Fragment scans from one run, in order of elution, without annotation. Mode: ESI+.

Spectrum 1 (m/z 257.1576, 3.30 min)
# 50-100%
171.092
# 20-50%
98.974 131.060 132.067 132.957 133.076 185.107 197.109 239.155
# 5-20%
114.947 119.060 123.081 136.940 142.954 159.092 161.069 163.000 172.096 173.962 183.094 184.101 186.121 187.127 199.124 203.009 214.134 241.134 241.168

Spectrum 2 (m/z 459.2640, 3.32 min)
# 50-100%
131.060
# 20-50%
259.093 267.115 457.250
# 5-20%
52.981 107.083 161.066 162.036 171.103 196.029 197.117 213.108 223.131 224.106 225.111 251.122 253.039 263.148 269.154 281.137 299.207 312.033 314.075 317.152 353.943 369.215 377.089 425.238

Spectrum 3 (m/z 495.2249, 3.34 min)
# 50-100%
437.237
# 20-50%
413.172 438.238 493.213
# 5-20%
149.005 160.035 195.105 205.049 208.015 211.032 235.104 253.102 267.119 277.122 283.037 290.198 301.102 306.042 337.757 363.160 364.659 389.171 393.215 435.203 437.312 439.237 479.258 481.219

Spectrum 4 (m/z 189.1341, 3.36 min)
# 50-100%
132.069
# 20-50%
131.061
# 5-20%
133.073 145.077
# 0-5%
104.048 119.060 146.084 159.091

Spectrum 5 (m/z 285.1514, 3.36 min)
# 50-100%
132.065 135.082 145.075 159.055 159.092 161.070 187.087 225.142 249.141 267.150
# 20-50%
106.077 119.054 131.061 133.075 152.059 171.098 172.102 181.050 188.094 189.068 209.076 223.100 224.101 225.089 239.116 251.145 257.167 271.173

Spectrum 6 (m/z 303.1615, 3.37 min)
# 50-100%
119.061 285.161
# 20-50%
132.067 145.078 161.073 249.140 267.149 286.165
# 5-20%
107.086 109.064 120.065 123.083 131.061 131.084 133.076 135.080 159.055 159.088 167.105 187.084 188.093 189.102 225.139 239.158 245.168 257.163 269.167 285.193

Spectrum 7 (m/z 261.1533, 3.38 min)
# 50-100%
215.156 243.151
# 20-50%
132.069 145.077
# 5-20%
131.061 133.074 216.159 244.153
# 0-5%
119.059 146.083 158.083 159.094 171.092 172.101 173.108 187.123 201.140 225.140 245.158

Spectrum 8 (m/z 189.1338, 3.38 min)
# 50-100%
132.069
# 20-50%
131.060
# 5-20%
119.061 133.070 143.061 145.077 146.084 159.091
# 0-5%
79.042 97.989 102.033 108.078 112.074 118.054 130.039 133.097 134.059 135.052 142.959 143.085 144.062 144.079 147.094 156.073 160.090 166.081 173.113 187.126

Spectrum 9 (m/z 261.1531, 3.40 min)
# 50-100%
132.069 243.151
# 20-50%
145.076 215.156
# 5-20%
131.060 133.074 146.082 159.093 216.158 244.153
# 0-5%
98.974 119.062 158.086 159.053 171.093 172.102 173.106 183.096 186.114 187.121 201.141 225.142 245.158

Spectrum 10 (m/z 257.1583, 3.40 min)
# 50-100%
131.061 132.069
# 20-50%
145.076 171.091 187.122 199.122
# 5-20%
98.974 104.049 119.059 132.958 133.075 142.954 146.084 158.083 169.076 170.084 172.100 184.097 185.108 186.116 197.110 200.126 215.154 216.161 239.156 243.150
# 0-5%
157.079 183.091

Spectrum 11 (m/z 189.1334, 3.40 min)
# 50-100%
149.084 150.093
# 20-50%
107.073 108.080 132.068 134.061
# 5-20%
106.064 131.061 133.071 145.077 146.079 159.090 160.099 174.093
# 0-5%
91.051 98.976 104.046 117.058 119.060 120.080 130.038 130.064 132.953 133.076 144.065 146.096 148.080 181.074

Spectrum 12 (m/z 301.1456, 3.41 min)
# 50-100%
131.061 159.055 283.145
# 20-50%
119.063 123.077 132.070 151.073 161.068 167.105 175.091 183.101 185.106 194.152 199.064 210.116 223.122 225.102 231.150 241.130 255.156 265.133 268.082 284.144 286.155
# 5-20%
139.059 160.059 200.009 215.113

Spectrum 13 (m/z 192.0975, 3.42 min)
# 50-100%
134.061 149.084 150.092
# 20-50%
106.066 107.073 108.081
# 5-20%
132.081 135.064 151.096 174.092 181.074
# 0-5%
92.048 105.068 109.083 117.058 120.083 130.065 131.073 148.076 175.094

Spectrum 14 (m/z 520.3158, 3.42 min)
# 50-100%
133.085 177.113
# 20-50%
503.313
# 5-20%
98.970 132.067 134.088 171.067 175.102 176.007 178.116 201.076 204.079 204.127 222.036 225.036 229.145 233.081 241.075 263.147 265.169 273.126 279.942 289.077 311.135 445.215 465.107 480.255 504.299

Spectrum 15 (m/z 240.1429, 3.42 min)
# 50-100%
106.063 108.080 133.078 223.125
# 20-50%
98.973 116.050
# 5-20%
67.904 70.104 72.059 91.051 93.056 104.045 105.954 107.072 108.993 109.086 120.071 132.066 149.095 169.098 193.076 194.083 195.086 198.084 208.095 212.038 224.166 238.129

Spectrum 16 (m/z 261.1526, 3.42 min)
# 50-100%
132.068 243.150
# 20-50%
98.974 133.076 145.077 146.083 215.159 241.175 243.183
# 5-20%
119.063 131.060 134.074 147.089 157.075 159.058 159.090 170.087 172.097 177.007 183.096 185.109 197.110 199.128 216.161 227.149 244.156 245.168 259.177

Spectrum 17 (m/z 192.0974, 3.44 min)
# 50-100%
134.061 150.092
# 20-50%
107.072 108.081 149.084
# 5-20%
106.065 135.064 151.095 174.092
# 0-5%
92.047 93.055 105.073 109.081 117.058 120.080 121.089 122.093 130.065 131.073 132.082 132.960 148.076 150.967 175.090 181.075

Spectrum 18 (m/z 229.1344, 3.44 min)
# 50-100%
131.057 199.126
# 20-50%
91.061 104.053 107.084 119.067 132.062 133.076 133.109 141.066 143.069 145.074 146.078 150.065 152.123 154.055 155.062 157.086 158.089 167.061 170.085 171.076 171.094 183.090 183.120 185.066 213.073 213.137

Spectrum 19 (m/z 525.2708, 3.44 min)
# 50-100%
110.067 129.973 137.075 190.092 197.111 199.113 202.763 225.188 225.744 233.078 241.155 246.131 257.171 267.113 281.124 282.135 295.158 302.105 309.003 332.185 393.052 417.656 428.137 433.987 444.535 450.233 469.207 488.070

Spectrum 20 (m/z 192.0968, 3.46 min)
# 50-100%
134.060 149.084 150.092
# 20-50%
106.064 107.072 108.080
# 5-20%
119.062 130.067 131.071 132.079 132.958 135.064 145.075 150.968 151.094 159.051 160.097 164.077 174.094
# 0-5%
109.080 117.066 120.084 121.088 133.073 142.956 148.074 148.101 156.097

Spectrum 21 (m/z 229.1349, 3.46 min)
# 50-100%
119.059 123.084 131.058 132.063 133.075 145.076 158.083 178.916 183.092 184.098 185.070 186.080 201.103
# 20-50%
46.921 101.026 143.124 148.016 153.091 156.069 157.077 159.096 171.020 184.046 187.088 205.798 207.070 210.062 211.070

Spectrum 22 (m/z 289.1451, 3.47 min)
# 50-100%
133.077 173.073 173.105 215.124 271.145 287.179
# 20-50%
122.974 157.076 159.056 160.104 170.080 171.088 175.106 176.033 185.110 197.106 203.029 203.120 211.100 211.123 227.114 229.135 240.137 242.105 245.090 245.164 255.186 269.166

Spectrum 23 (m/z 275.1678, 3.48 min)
# 50-100%
257.167
# 20-50%
146.085 229.172 258.170
# 5-20%
131.061 133.074 145.079 159.092 160.098 273.166
# 0-5%
132.067 132.958 135.080 142.953 147.089 161.102 171.091 173.110 173.957 186.117 187.090 191.972 201.145 207.078 213.134 215.156 223.075 230.178

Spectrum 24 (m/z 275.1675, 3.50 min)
# 50-100%
146.084 257.166
# 20-50%
229.171 258.169 273.167
# 5-20%
131.061 132.958 133.078 145.077 147.088 157.077 159.092 160.098 173.962 191.970 197.108 230.176
# 0-5%
132.069 142.950 148.090 173.106 187.052 187.124 195.103 215.121 229.096 229.135 259.168

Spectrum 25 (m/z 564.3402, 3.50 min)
# 50-100%
133.085 177.114
# 5-20%
67.015 89.061 135.105 152.108 175.099 176.070 221.140 233.014 245.925 260.110 270.111 279.117 286.134 309.104 309.190 316.094 356.920 366.142 416.279 469.185 503.306 527.281 528.245 547.332 548.331 552.283

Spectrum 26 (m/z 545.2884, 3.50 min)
# 50-100%
131.061
# 5-20%
103.036 104.047 132.064 132.085 145.969 146.101 147.103 175.094 177.112 198.148 202.129 227.114 235.111 245.136 252.018 255.118 262.131 277.092 281.110 297.164 307.111 327.118 362.180 416.048 428.075 439.246 501.276

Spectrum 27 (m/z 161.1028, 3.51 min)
# 50-100%
132.069
# 20-50%
131.063 145.079
# 5-20%
93.072 95.049 95.086 97.064 97.989 98.975 104.043 117.956 119.059 120.067 124.986 130.057 131.882 133.072 135.045 143.043 143.061 145.052 146.087 148.057 148.101 152.015 157.020 157.073 159.093

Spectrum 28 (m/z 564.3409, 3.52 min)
# 50-100%
133.085 177.110
# 20-50%
175.093 547.337 548.341
# 5-20%
131.072 164.083 178.116 221.142 249.150 255.044 260.020 272.975 285.112 290.035 295.023 300.315 309.184 322.072 337.209 349.111 371.204 371.240 399.270 432.112 450.943 504.312 547.466

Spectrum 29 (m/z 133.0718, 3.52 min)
# 50-100%
131.061
# 20-50%
118.052
# 5-20%
91.040 104.049 119.059
# 0-5%
60.060 92.047 93.048 102.891 105.058 115.011 116.046 117.043 120.078 127.071 128.964 129.048 130.039

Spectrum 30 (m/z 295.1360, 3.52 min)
# 50-100%
132.068 133.075 249.139 277.134
# 20-50%
145.070
# 5-20%
109.067 115.052 117.070 121.050 131.060 143.090 147.091 159.079 161.106 173.048 174.072 175.124 189.042 191.969 194.091 197.064 221.116 227.195 249.108 250.146 277.097 278.136 293.145

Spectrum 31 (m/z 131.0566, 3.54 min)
# 50-100%
118.053
# 20-50%
104.049 119.058
# 5-20%
82.007 91.042 92.048 93.887 98.905 105.058 112.135 117.042 124.050 128.048

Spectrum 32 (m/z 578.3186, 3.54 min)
# 50-100%
133.088 175.096 235.117 440.273 561.307
# 20-50%
103.037 131.073 135.103 147.064 163.094 164.109 177.114 191.089 205.052 219.123 225.111 251.149 265.168 296.283 298.090 322.101 397.480 465.145 475.218 525.304 543.291 543.407 543.472

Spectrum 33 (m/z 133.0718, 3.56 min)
# 50-100%
131.061
# 20-50%
118.052
# 5-20%
91.040 92.049 104.049 105.051 119.057 130.068
# 0-5%
55.980 68.055 83.040 85.016 98.133 117.045 117.070 123.141 130.979

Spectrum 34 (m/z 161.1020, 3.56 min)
# 50-100%
131.063 132.068
# 20-50%
119.060 145.078 146.081
# 5-20%
92.046 104.048 107.066 111.051 111.980 112.995 116.984 118.079 120.045 120.069 121.108 123.009 131.857 133.072 135.045 140.064 141.031 143.063 144.065 145.048 147.112 157.080 159.094

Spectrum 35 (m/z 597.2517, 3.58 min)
# 50-100%
539.271
# 20-50%
149.019 149.102 157.048 189.076 216.226 219.133 229.096 247.058 250.018 285.099 293.047 325.095 329.188 339.166 342.102 368.081 379.027 384.150 411.280 429.788 432.051 445.282 452.119 481.261 515.246 539.368 540.285

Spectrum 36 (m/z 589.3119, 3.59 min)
# 50-100%
131.060
# 20-50%
133.083 147.103 177.114
# 5-20%
103.038 103.081 134.096 135.099 175.091 180.043 191.094 193.106 219.985 261.086 269.141 278.974 287.073 304.038 304.087 307.171 321.134 324.217 329.094 347.095 430.972 459.126 575.277 576.283

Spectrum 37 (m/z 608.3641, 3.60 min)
# 50-100%
133.087 177.115
# 20-50%
131.074 135.089 175.100 221.141 222.145 591.354
# 5-20%
159.096 163.023 177.078 178.123 200.079 214.108 221.178 223.152 249.113 265.168 274.080 277.060 286.770 327.113 331.164 427.997 442.115 442.270 475.162 490.067

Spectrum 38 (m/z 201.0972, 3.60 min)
# 50-100%
168.070 183.094
# 20-50%
98.973 118.054 131.063 133.078 145.075 173.107 182.085 185.073 186.079
# 5-20%
86.099 101.063 116.984 117.003 119.061 130.961 132.066 147.102 158.079 158.972 159.088 169.074 173.088 174.101 181.078 184.096 191.041

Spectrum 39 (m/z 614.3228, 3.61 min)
# 50-100%
158.102 173.010 173.135 207.098 209.048 244.082 252.072 252.138 255.125 271.086 274.136 313.089 339.221 345.036 357.187 367.185 377.132 380.142 411.663 420.025 422.662 425.196 428.149 437.162 539.802 543.301 545.923 611.308

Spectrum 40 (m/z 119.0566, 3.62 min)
# 50-100%
119.060
# 5-20%
51.971 85.045 87.026 92.048 105.065 115.067
# 0-5%
93.053 103.047

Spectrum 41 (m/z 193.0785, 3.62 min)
# 50-100%
134.062 150.091
# 20-50%
107.072 149.083
# 5-20%
90.968 93.053 106.066 108.080 112.994 114.947 127.058 131.059 132.088 135.015 135.092 138.101 142.977 146.099 148.073 149.966 151.097 158.067 163.010 171.015 175.091 179.041 181.080 187.088

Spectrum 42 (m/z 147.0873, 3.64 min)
# 50-100%
131.061 132.068
# 5-20%
119.061 133.071
# 0-5%
49.945 83.965 84.999 90.871 91.053 104.049 105.063 116.057 119.017 127.938 132.997 143.059 144.070 145.072

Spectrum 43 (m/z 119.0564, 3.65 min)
# 50-100%
119.059
# 5-20%
83.105 91.051 92.051 102.034 105.067
# 0-5%
48.042

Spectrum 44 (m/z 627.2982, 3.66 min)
# 50-100%
243.136 624.044 625.335
# 20-50%
109.063 123.117 131.082 150.026 233.093 273.074 287.081 314.082 321.067 338.098 346.064 346.949 353.169 358.439 371.132 416.251 417.819 421.163 421.191 437.067 523.280 529.283 541.004 570.330 571.087

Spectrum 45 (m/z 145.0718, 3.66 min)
# 50-100%
132.068
# 20-50%
119.060 131.061
# 5-20%
118.051 143.061
# 0-5%
75.025 87.103 97.113 104.050 106.017 111.085 111.986 113.111 119.921 120.058 120.844 128.068 129.050 130.063 133.001 139.010

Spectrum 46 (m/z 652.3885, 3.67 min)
# 50-100%
133.086
# 20-50%
177.113
# 5-20%
61.972 131.069 156.103 165.060 175.096 178.123 179.125 219.128 221.140 222.150 240.159 265.170 283.182 307.366 315.094 315.179 361.163 391.155 394.031 423.132 424.086 451.835 597.173 623.022 635.385 637.384

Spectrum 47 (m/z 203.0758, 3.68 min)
# 50-100%
157.076
# 20-50%
129.045 131.061 132.068 144.069 158.084 185.072
# 5-20%
79.945 93.064 105.057 117.058 118.051 119.061 120.044 130.046 130.067 133.076 143.062 145.079 146.066 147.050 148.061 156.067 157.839 159.091 185.135 186.078 194.049

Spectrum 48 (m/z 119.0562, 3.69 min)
# 50-100%
119.060
# 5-20%
91.053 92.048 93.062 98.970 113.045

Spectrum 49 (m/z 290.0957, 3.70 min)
# 50-100%
245.083 273.078
# 5-20%
99.081 119.061 131.000 131.063 133.076 145.075 157.078 159.092 168.923 171.095 183.090 184.102 200.100 209.928 210.063 229.129 231.147 246.090 247.098 271.186 274.081 276.095 288.173
# 0-5%
141.118 217.989 230.181

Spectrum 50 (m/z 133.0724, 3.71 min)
# 50-100%
92.048 93.048 118.052 131.060
# 20-50%
67.079 78.933 106.064 109.096 112.066 119.014

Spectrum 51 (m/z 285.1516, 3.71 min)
# 50-100%
223.124 267.151
# 20-50%
119.060 189.067 209.107 224.131 225.138
# 5-20%
138.094 169.087 171.089 185.104 187.088 188.094 189.102 191.070 197.110 199.125 209.047 210.117 211.089 212.093 212.131 224.099 225.107 242.142 249.136 268.153 269.166

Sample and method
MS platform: impact
Sample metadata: method: injection 10 uL; extract: aerosol headspace collection; material: sea spray aerosol
Project: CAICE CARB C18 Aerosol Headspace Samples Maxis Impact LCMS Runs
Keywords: CAICE
